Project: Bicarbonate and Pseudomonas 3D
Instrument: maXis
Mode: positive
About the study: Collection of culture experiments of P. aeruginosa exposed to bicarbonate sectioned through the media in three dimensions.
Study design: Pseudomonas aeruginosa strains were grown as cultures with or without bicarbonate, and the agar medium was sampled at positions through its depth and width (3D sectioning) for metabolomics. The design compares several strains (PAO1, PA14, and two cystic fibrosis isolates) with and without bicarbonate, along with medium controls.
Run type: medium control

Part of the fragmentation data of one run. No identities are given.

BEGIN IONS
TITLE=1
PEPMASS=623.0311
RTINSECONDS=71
266.0743 28
289.9350 28
376.8448 34
391.4186 30
391.9655 30
393.9702 28
539.9993 75
541.0090 28
555.7927 32
623.0309 100
END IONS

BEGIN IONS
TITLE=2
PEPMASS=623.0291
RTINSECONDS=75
157.1496 42
288.8296 34
288.9850 33
307.9526 30
340.7557 27
379.2724 35
436.0020 44
477.9832 29
527.1870 30
623.0342 100
END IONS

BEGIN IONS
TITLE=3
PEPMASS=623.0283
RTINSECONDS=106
105.0379 72
206.9727 63
267.8837 59
290.9211 54
415.9906 59
416.9763 100
456.0016 87
540.0129 89
598.5356 55
623.0356 65
END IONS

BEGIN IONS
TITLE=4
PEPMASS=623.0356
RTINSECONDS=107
136.9313 36
161.1265 34
250.1252 40
395.9782 40
450.7849 37
478.9975 64
484.7246 36
488.8163 39
540.0057 90
623.0350 100
END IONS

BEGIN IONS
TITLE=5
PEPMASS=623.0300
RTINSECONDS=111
86.9255 57
248.9759 56
333.9466 56
338.8721 48
352.8374 45
375.3070 52
438.3167 65
540.0033 48
592.8059 52
623.0343 100
END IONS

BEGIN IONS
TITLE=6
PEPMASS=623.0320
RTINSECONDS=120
287.9416 39
412.3051 40
413.9899 53
469.5240 46
475.9846 38
540.0044 100
540.1311 62
556.2194 43
558.0146 39
623.0270 46
END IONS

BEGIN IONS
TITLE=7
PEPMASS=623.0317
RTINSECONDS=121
230.9353 56
329.9628 60
406.4534 93
458.8128 75
476.9529 73
480.0052 69
498.8655 76
532.1457 66
540.0123 100
558.0093 75
END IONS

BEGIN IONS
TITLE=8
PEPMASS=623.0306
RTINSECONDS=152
112.0513 62
232.0937 73
393.9642 63
444.8328 63
454.3639 64
455.9910 67
457.3076 61
477.9916 74
540.0090 80
623.0346 100
END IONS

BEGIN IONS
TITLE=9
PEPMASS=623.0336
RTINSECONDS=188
281.9590 70
304.0789 64
329.9557 77
379.9771 67
389.1844 63
439.9496 61
475.9962 95
540.0216 95
558.0240 91
623.0280 100
END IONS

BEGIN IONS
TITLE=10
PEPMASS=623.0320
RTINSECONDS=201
120.0764 66
262.1302 72
303.1644 93
344.1581 76
353.2071 71
366.1826 72
395.9623 73
397.0508 71
477.9895 100
504.9575 67
END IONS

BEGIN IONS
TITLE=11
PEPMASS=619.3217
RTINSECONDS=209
129.1008 81
159.0918 76
261.0405 72
288.0726 79
289.9387 81
290.1486 72
345.2285 79
374.1336 76
490.7654 85
540.0106 100
END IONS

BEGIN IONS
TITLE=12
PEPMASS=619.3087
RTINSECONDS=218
86.1083 65
169.0949 77
295.1914 65
326.0245 75
352.1059 81
374.9566 69
477.9953 89
540.0054 100
559.0029 65
560.3478 67
END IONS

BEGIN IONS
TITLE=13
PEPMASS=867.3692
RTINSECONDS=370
159.0916 2
292.8974 2
336.3081 2
419.1463 2
437.1910 3
453.1667 100
454.1703 18
455.1682 18
456.1676 3
865.4583 2
END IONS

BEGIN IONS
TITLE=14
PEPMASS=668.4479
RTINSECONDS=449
133.0836 5
184.0729 13
301.1413 12
302.1406 6
390.2979 100
391.3006 26
392.3028 6
393.3121 9
395.2430 8
546.3489 7
END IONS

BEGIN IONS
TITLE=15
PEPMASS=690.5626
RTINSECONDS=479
230.9897 14
319.2238 21
348.2598 15
363.2862 18
392.3134 100
393.2679 13
393.3188 27
394.3147 17
395.3197 13
552.5128 13
END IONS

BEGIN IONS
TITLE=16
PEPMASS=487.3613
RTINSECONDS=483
144.9851 11
163.1082 11
186.1130 11
197.0902 11
221.2253 12
254.9360 12
343.2162 13
421.2041 11
460.3264 14
487.3613 100
END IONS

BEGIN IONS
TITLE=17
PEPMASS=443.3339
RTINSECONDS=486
119.0938 21
153.1263 11
165.1633 13
187.0143 13
190.9877 13
222.1427 16
233.1851 11
294.1439 11
323.2131 13
443.3348 100
END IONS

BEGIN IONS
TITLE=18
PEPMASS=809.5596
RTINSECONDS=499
118.0959 17
184.0710 49
217.0732 15
227.2137 26
262.1881 14
310.1994 15
373.1766 15
405.2760 16
628.5275 17
809.5602 100
END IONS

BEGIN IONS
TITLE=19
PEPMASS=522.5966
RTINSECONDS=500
161.1340 17
165.0943 16
195.1138 18
227.1958 14
252.2706 13
266.9311 13
271.1239 13
294.1200 13
391.3008 15
522.5980 100
END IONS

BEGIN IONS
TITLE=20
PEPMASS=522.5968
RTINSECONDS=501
97.0665 14
99.9727 17
202.0576 13
245.0924 15
248.0201 15
264.2637 15
323.2531 15
323.3381 12
520.5804 15
522.5984 100
END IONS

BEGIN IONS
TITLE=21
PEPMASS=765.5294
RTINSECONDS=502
126.0562 13
184.0725 72
282.2860 11
341.3049 18
405.0757 12
413.2264 11
441.3221 11
446.2759 14
627.5432 11
765.5322 100
END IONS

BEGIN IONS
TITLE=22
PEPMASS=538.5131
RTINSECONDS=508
177.1141 14
179.0011 16
219.0189 12
251.1695 12
252.2701 43
261.1491 12
264.1289 11
264.2659 100
265.2746 34
282.2728 12
END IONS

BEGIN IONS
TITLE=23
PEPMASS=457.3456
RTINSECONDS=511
93.0683 11
95.0850 11
101.0727 11
116.0504 13
132.0786 13
321.2396 14
323.9780 11
374.3022 12
454.4381 11
457.3493 100
END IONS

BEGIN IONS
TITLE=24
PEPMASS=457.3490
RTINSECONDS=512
127.0581 13
169.9594 13
238.0762 15
273.2227 13
280.2726 13
291.2363 15
373.8412 16
395.2309 13
414.2165 13
457.3485 100
END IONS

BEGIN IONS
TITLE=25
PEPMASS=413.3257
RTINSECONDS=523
83.0610 13
118.0615 12
134.9822 15
144.0844 12
184.0757 21
201.1181 12
206.0274 12
265.0933 15
353.2375 14
413.3232 100
END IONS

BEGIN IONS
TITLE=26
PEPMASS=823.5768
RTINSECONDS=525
141.1858 14
184.0729 55
186.0830 17
323.1172 13
348.2716 11
439.3044 13
567.8080 12
582.3896 14
779.4727 12
823.5759 100
END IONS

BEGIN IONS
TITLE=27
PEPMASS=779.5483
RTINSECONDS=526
80.9459 10
184.0713 43
191.1087 11
204.0859 13
211.9640 11
301.1881 10
389.2473 13
417.2849 10
539.9974 10
779.5516 100
END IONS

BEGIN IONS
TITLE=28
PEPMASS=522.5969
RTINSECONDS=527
107.0829 6
188.0296 5
220.9385 5
270.3173 5
277.8452 5
381.3288 6
382.1072 6
437.2852 5
520.5670 6
522.5962 100
END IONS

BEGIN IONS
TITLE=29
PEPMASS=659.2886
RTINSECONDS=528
93.0703 12
264.2646 13
319.1342 12
359.2699 11
364.3022 12
493.3082 11
520.5132 20
560.3729 11
657.3780 12
659.2849 100
END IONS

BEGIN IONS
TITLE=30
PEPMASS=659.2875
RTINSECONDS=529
264.2703 13
295.1815 9
325.2357 9
360.2581 12
376.3401 8
378.2607 10
520.5037 12
521.5022 12
582.2462 10
659.2859 100
END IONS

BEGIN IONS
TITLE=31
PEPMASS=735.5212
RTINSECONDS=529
101.0702 6
177.1131 6
309.1993 6
322.1958 6
403.2621 6
426.2619 8
488.4740 6
637.2991 9
686.1802 6
735.5247 100
END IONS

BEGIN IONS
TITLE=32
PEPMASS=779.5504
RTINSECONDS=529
85.0418 17
120.9669 17
163.0601 21
181.0285 17
184.0736 100
265.2518 16
411.3213 17
634.4224 19
728.5591 18
779.5571 33
END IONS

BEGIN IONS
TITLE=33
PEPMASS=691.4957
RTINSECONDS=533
184.0729 25
306.2487 6
313.1715 8
321.2360 9
363.1115 7
363.2024 7
390.3039 10
421.2729 7
551.5092 8
691.4942 100
END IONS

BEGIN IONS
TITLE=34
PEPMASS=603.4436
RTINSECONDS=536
124.0879 9
203.1865 10
239.0555 10
301.1395 9
321.2362 12
324.2108 9
465.1536 10
542.3459 9
601.4251 20
603.4465 100
END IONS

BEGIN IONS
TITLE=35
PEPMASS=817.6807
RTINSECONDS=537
63.9445 2
150.9987 3
184.0733 100
185.0757 14
374.2908 2
469.2654 2
633.5788 6
673.6138 3
815.7001 3
817.6815 13
END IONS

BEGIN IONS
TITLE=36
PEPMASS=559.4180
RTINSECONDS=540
124.0867 7
223.0603 7
255.0978 7
293.1992 8
321.2007 8
345.2837 8
415.3257 7
517.3275 17
518.3309 8
559.4169 100
END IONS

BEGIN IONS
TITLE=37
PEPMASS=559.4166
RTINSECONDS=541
239.1172 16
245.1517 18
279.1790 16
321.2971 14
323.2954 14
452.2929 16
515.3828 16
517.3267 18
518.3292 14
559.4182 100
END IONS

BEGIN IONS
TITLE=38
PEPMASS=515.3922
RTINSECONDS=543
80.0524 7
148.0578 8
149.0875 8
151.1504 8
159.1169 8
174.0498 8
181.1702 8
325.2213 8
349.2475 8
515.3911 100
END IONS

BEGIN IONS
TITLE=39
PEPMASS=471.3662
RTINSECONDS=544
106.0427 8
123.1211 9
124.0846 7
142.9389 7
151.1455 7
228.2069 8
325.2035 8
337.1658 7
427.3132 8
471.3657 100
END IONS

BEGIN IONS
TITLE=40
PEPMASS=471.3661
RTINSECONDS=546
101.0689 10
219.1754 10
231.2104 10
289.1710 11
292.0615 11
329.0178 10
425.2979 11
428.9047 12
469.3368 11
471.3656 100
END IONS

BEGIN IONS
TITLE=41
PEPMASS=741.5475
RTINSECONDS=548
299.2535 24
313.2730 20
314.2669 18
359.2513 18
558.4828 48
599.5011 100
600.5003 42
682.4825 32
683.4793 27
741.5496 21
END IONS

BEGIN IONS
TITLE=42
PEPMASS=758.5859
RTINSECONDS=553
125.0015 14
133.0872 10
184.0727 100
185.0853 6
186.0804 8
189.1653 6
205.1037 6
268.0040 6
315.2982 6
475.4088 10
END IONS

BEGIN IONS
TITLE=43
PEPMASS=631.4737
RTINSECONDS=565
107.0128 12
117.0568 12
249.1028 11
330.2151 14
350.2280 11
351.2480 13
375.3441 13
451.3751 11
517.2471 11
631.4743 100
END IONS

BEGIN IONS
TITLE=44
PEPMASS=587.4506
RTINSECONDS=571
109.0999 11
259.2833 12
261.1398 10
271.9853 10
320.8694 11
385.2258 10
573.3192 9
585.5105 10
585.5490 10
587.4472 100
END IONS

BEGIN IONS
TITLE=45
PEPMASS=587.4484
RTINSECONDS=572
124.1265 12
199.1241 11
309.1989 13
321.2862 11
435.3336 11
463.3207 12
521.4471 12
585.3216 16
585.5106 13
587.4478 100
END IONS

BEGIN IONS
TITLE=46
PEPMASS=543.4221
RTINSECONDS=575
137.1361 14
256.2295 11
301.1398 12
333.2751 11
342.1772 14
459.8150 14
483.2075 11
499.2477 11
541.5507 21
543.4213 100
END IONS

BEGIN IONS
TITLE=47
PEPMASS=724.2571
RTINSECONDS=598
101.0695 26
542.4910 17
577.5007 15
579.5289 15
666.4830 67
683.2324 100
683.3598 14
684.2339 30
685.2291 56
686.2323 17
END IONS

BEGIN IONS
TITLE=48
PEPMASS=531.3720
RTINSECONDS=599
95.0870 13
199.0652 13
231.1286 13
361.1941 100
362.1941 21
399.3195 13
413.2621 12
417.2562 30
418.2560 18
473.3172 29
END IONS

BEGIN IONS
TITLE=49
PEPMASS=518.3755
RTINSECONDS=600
101.0688 19
196.9840 16
214.1747 16
235.2109 17
252.2673 16
305.1326 30
306.1306 26
361.1922 100
362.1924 30
417.2512 34
END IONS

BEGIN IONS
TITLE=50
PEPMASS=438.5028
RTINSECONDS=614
84.9318 12
91.0582 12
121.1006 26
153.1313 11
165.1217 11
225.1421 11
288.8227 11
419.3850 20
435.8150 15
438.5052 100
END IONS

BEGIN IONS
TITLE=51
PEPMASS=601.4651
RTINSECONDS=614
95.0851 16
184.0724 15
201.1066 15
234.1058 17
274.1435 17
319.2176 17
329.2447 21
359.2248 15
599.4529 19
601.4647 100
END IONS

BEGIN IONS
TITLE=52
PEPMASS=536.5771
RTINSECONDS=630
101.0706 13
108.0871 13
135.1207 18
217.1056 14
256.2641 17
261.1818 20
282.3197 13
302.1203 13
533.4307 18
536.5787 100
END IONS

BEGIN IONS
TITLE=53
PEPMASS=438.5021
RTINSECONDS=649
111.0371 14
121.1021 15
132.1014 18
141.0224 11
151.1109 11
241.1960 12
293.2578 14
304.9282 12
379.2097 11
438.5008 100
END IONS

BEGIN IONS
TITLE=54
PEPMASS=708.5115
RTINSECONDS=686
439.2021 15
495.2659 46
496.2658 23
551.3297 93
552.3322 41
607.3914 100
608.3990 26
663.4538 79
664.4528 49
665.4755 18
END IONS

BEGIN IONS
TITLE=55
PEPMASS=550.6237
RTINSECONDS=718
111.0537 9
163.0031 11
239.0980 11
244.0691 10
252.2699 10
279.1216 11
283.8841 10
363.1753 10
491.4510 11
550.6235 100
END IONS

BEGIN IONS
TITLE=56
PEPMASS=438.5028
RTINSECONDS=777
97.1117 13
107.0604 13
109.1042 14
125.0675 12
146.9859 12
204.1145 17
323.2421 12
329.2343 14
436.3186 12
438.5023 100
END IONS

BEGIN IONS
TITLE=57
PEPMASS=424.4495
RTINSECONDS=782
95.0964 14
106.0628 17
109.0996 14
172.1714 14
228.2296 25
256.2624 17
277.2551 14
301.9052 14
422.2929 14
424.4491 100
END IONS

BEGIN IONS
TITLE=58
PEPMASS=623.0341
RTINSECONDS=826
156.8879 73
206.8923 74
309.9612 75
333.9427 89
432.7700 68
464.6735 100
476.1498 69
495.7046 88
561.6422 88
623.0330 88
END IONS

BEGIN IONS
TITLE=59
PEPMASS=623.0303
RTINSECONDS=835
371.9794 72
393.9651 79
399.7486 65
443.1699 97
448.7023 87
455.9841 99
471.3217 78
481.1773 68
540.0059 100
623.0261 91
END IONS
